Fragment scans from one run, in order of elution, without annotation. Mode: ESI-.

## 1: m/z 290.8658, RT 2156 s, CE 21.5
Tall: 258.8755
Short: 164.8881, 258.8474, 290.8675

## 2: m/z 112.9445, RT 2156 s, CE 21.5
Tall: 68.9942

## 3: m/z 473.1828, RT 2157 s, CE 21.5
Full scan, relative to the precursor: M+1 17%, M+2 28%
Tall: 112.9842
Short: 68.9942, 320.9413, 362.8181

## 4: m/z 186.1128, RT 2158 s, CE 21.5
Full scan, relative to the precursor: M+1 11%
Tall: 125.0959, 186.1127
Medium: 142.8970, 158.8920
Short: 112.9842, 142.0941, 142.1224, 143.1067, 169.0859

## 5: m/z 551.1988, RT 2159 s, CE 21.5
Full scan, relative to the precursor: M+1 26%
Tall: 112.9842
Short: 68.9942

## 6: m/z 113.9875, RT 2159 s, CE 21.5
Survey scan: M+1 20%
Tall: 68.9942, 69.9976
Medium: 113.9876
Short: 57.0331, 59.0487

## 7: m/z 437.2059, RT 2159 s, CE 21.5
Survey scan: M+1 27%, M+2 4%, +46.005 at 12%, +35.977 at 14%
Tall: 112.9842
Short: 68.9942, 70.0949

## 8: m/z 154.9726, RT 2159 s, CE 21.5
Tall: 112.9842
Medium: 60.9856, 68.9943
Short: 58.9900, 70.9407, 111.0802

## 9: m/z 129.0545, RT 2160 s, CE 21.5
Tall: 85.0280
Medium: 61.9868, 101.0226, 129.0542
Short: 69.0153

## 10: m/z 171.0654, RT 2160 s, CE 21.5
Tall: 76.9560, 112.9842, 127.0751
Medium: 74.9604, 171.0648
Short: 68.9944, 102.9556, 109.0645, 111.0795, 117.0082, 127.0388, 127.1113

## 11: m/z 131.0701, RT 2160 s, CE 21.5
Tall: 85.0645, 87.0437, 131.0699
Medium: 71.0876, 71.0910
Short: 57.0719, 71.0826

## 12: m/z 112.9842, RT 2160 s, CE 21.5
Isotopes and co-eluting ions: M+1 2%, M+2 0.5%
Tall: 68.9942
Short: 112.9842

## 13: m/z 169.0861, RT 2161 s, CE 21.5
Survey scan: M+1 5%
Tall: 125.0958
Medium: 70.1042, 169.0861
Short: 70.0998, 71.0487, 83.0485, 97.0646, 123.0804, 125.0596

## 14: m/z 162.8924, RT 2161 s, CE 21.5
Tall: 162.8925
Medium: 68.8856
Short: 68.8898, 118.9913, 119.0130, 119.0490, 127.8689, 130.1584, 133.1189

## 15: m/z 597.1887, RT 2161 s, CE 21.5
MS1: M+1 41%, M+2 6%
Tall: 115.9194, 158.9744
Medium: 100.9322, 112.9843

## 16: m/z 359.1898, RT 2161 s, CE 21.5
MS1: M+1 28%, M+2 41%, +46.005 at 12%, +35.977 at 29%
Tall: 233.1654, 359.1866
Medium: 68.9898, 112.9844, 205.1913, 295.1829

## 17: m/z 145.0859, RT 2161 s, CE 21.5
Tall: 115.9194
Medium: 70.0650, 83.0487, 99.0803, 100.9321, 101.0593, 145.0857
Short: 61.8976, 70.0611, 101.9322, 116.9194, 116.9270, 127.0387

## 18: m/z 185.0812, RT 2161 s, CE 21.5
Tall: 140.8987, 141.0908, 156.8937
Medium: 70.9760, 125.0958, 185.0811
Short: 52.9754, 60.0420, 83.0655, 97.0642, 99.0076, 123.0803, 138.8906, 141.0549

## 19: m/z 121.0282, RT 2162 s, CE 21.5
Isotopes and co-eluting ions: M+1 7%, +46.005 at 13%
Tall: 121.0282
Short: 61.9871, 71.0312, 94.0283, 106.0099

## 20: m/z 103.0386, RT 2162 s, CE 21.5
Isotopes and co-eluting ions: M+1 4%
Tall: 57.0331
Medium: 59.0488, 103.0386
Short: 59.0125

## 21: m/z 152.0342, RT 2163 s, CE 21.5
Tall: 152.0342
Short: 108.0442, 109.0276

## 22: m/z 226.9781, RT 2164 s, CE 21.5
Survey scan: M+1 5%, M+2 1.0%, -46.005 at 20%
Tall: 112.9842
Short: 68.9942

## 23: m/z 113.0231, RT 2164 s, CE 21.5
Tall: 68.9942

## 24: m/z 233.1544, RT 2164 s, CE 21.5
Tall: 233.1551
Medium: 138.9988, 200.9395, 201.9402
Short: 97.0643, 100.9244, 112.9844, 137.0029, 141.8899, 145.9223, 157.8841, 158.8827, 158.8921, 159.0652, 159.8932, 175.8880, 176.9417, 187.9365, 188.9414, 200.8655, 201.8644

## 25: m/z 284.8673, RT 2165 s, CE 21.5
Tall: 252.8769
Short: 112.9842, 158.8897, 225.1473

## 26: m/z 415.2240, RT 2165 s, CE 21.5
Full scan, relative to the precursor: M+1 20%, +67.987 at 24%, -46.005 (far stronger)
Tall: 70.4149, 70.4192
Medium: 63.3998, 69.8981, 82.2770, 90.9824, 98.3092, 103.7733, 104.5942, 112.9839, 264.6766

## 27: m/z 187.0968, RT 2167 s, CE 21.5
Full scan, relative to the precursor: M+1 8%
Tall: 187.0969
Medium: 125.0958, 159.8929
Short: 59.0124, 70.0525, 70.0565, 97.0646, 99.9244, 115.9193, 116.9274, 126.0989, 142.8969, 143.0703, 143.1067, 143.8978, 158.8920, 169.0859

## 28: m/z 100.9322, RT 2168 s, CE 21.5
Tall: 100.9321
Short: 57.0330, 84.9474

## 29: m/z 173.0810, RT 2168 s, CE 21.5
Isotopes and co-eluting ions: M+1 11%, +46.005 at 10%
Tall: 111.0802, 173.0810
Short: 59.0122, 76.9574, 78.9531, 112.0833, 112.9841, 127.1115, 129.0544, 129.0910, 129.8782, 155.0699, 155.8859, 156.8936

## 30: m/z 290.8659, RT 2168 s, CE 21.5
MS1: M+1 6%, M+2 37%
Tall: 258.8757
Short: 164.8879, 258.8477

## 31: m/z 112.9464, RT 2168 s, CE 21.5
Tall: 68.9942

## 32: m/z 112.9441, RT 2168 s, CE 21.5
Tall: 68.9942

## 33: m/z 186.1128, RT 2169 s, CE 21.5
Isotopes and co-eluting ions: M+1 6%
Tall: 125.0959, 186.1127
Medium: 142.8971, 158.8920
Short: 99.9244

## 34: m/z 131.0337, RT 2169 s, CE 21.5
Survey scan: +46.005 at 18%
Tall: 87.0436
Medium: 85.0644, 131.0336
Short: 69.0333, 113.9250

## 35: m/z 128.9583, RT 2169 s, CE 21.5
Tall: 69.0813
Medium: 69.0771, 85.0280
Short: 76.0738, 101.0231

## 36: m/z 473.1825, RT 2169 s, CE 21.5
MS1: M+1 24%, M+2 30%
Tall: 69.0585, 112.9842
Short: 50.9340, 68.9944, 88.9408, 141.9631

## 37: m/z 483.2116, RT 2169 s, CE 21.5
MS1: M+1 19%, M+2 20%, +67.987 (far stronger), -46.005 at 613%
Tall: 112.9843, 158.9742
Medium: 100.9322, 115.9196, 351.4352, 373.0257, 391.9164, 402.9012
Short: 94.1245

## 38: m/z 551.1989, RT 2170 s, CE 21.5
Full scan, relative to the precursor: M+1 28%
Tall: 112.9842
Short: 68.9942

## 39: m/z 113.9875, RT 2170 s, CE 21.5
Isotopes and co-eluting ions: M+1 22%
Tall: 68.9942, 69.9976
Short: 57.0330, 59.0488, 113.9876

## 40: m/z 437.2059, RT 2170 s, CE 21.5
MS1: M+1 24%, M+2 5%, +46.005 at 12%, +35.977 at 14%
Tall: 112.9842
Short: 68.9942, 70.0936

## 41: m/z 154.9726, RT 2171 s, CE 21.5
Tall: 112.9842
Medium: 60.9856, 68.9943
Short: 58.9899, 69.9610, 111.0802

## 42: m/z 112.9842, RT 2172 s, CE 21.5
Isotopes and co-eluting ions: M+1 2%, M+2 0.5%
Tall: 68.9943
Short: 112.9842

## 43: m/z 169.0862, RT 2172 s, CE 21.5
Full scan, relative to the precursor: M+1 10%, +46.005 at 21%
Tall: 125.0959
Medium: 169.0861
Short: 71.0486, 97.0644, 123.0806, 125.0597, 126.0992

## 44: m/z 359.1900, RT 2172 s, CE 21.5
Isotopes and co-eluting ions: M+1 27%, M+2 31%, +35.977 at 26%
Tall: 112.9841, 233.1656, 295.1815
Medium: 55.9396, 57.9814, 64.9027, 66.9616, 111.0807, 177.1593

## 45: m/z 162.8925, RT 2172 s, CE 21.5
Tall: 162.8925
Short: 58.0539, 118.9911, 119.0487, 135.0075

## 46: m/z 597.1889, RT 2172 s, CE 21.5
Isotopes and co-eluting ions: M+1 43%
Tall: 158.9744
Medium: 100.9323, 112.9842, 115.9194

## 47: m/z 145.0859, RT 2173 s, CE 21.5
Tall: 83.0487, 101.0593, 115.9193
Medium: 99.0800, 100.9321, 145.0860
Short: 78.9140, 85.8628, 99.9240, 116.9197, 116.9272, 127.0382

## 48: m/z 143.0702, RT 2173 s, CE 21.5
Tall: 143.0701
Medium: 54.9445, 99.0439

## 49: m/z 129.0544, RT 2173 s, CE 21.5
Tall: 85.0281
Medium: 61.9868, 101.0228, 129.0542
Short: 124.9107

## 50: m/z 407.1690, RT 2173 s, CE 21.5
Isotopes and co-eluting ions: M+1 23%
Tall: 112.9842
Short: 57.0409, 68.9943

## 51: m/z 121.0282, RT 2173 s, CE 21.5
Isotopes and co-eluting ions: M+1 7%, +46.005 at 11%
Tall: 121.0282
Short: 61.9867, 71.1057, 94.0285

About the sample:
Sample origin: Solanum lycopersicum
Acquired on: Thermo Q Exactive Plus Orbitrap
Study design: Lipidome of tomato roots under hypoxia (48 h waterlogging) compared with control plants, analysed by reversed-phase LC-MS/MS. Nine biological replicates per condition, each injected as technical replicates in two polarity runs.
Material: roots
Treatment: control (no waterlogging)
Strain: Moneymaker
Method: C30 reversed phase, negative mode
Extract: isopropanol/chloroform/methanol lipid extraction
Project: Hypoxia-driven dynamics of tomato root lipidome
